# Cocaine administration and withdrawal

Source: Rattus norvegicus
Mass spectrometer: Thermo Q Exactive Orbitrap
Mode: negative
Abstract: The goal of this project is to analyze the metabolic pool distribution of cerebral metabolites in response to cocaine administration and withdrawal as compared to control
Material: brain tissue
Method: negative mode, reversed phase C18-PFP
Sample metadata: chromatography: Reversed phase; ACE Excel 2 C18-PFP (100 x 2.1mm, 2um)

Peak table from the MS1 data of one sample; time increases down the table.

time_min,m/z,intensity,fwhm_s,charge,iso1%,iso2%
3.72,486.6,5.4e3,6,-,-,-
3.73,621.9,1.6e4,3,-,-,-
3.73,373.4,6.0e3,3,-,-,-
3.73,359.3,5.9e3,2,-,-,-
3.74,879.2,1.2e4,3,1,44,-
3.74,882.1,7.5e3,4,-,-,-
3.75,128.1,6.9e3,2,-,-,-
3.75,755.2,2.7e4,3,-,-,-
3.75,905.3,1.1e4,3,1,25,-
3.75,283.3,7.2e3,2,-,-,-
3.75,956.8,7.0e3,3,-,-,-
3.76,752.0,8.2e3,3,-,-,-
3.77,802.2,2.2e4,2,1,31,-
3.77,241.1,1.9e4,2,1,14,-
3.77,751.4,1.8e4,3,-,-,-
3.77,601.3,8.1e3,3,-,-,-
3.77,947.8,7.4e3,2,1,40,-
3.78,230.2,7.7e3,2,1,27,-
3.79,830.7,2.3e4,2,-,-,-
3.79,641.7,1.2e4,3,-,-,-
3.79,873.4,6.5e3,3,-,-,-
3.79,198.1,5.6e3,2,-,-,-
3.80,973.7,1.3e4,2,-,-,-
3.80,969.2,1.2e4,2,1,50,-
3.81,491.9,1.3e4,2,-,-,-
3.82,820.0,2.1e4,3,1,34,-
3.82,994.7,6.0e3,3,-,-,-
3.82,680.3,5.5e3,2,-,-,-
3.83,610.4,8.5e3,2,-,-,-
3.84,887.8,3.7e4,2,-,-,-
3.84,888.4,1.6e4,3,1,20,-
3.84,532.4,2.1e4,2,1,18,-
3.84,666.3,1.1e4,4,-,-,-
3.84,439.3,6.3e3,6,-,-,-
3.85,281.2,1.7e4,3,1,26,-
3.85,601.4,8.2e3,3,1,61,-
3.86,988.3,2.7e4,2,-,-,-
3.86,999.6,2.0e4,2,-,-,-
3.86,494.3,1.0e4,2,1,43,23
3.86,661.4,6.9e3,3,-,-,-
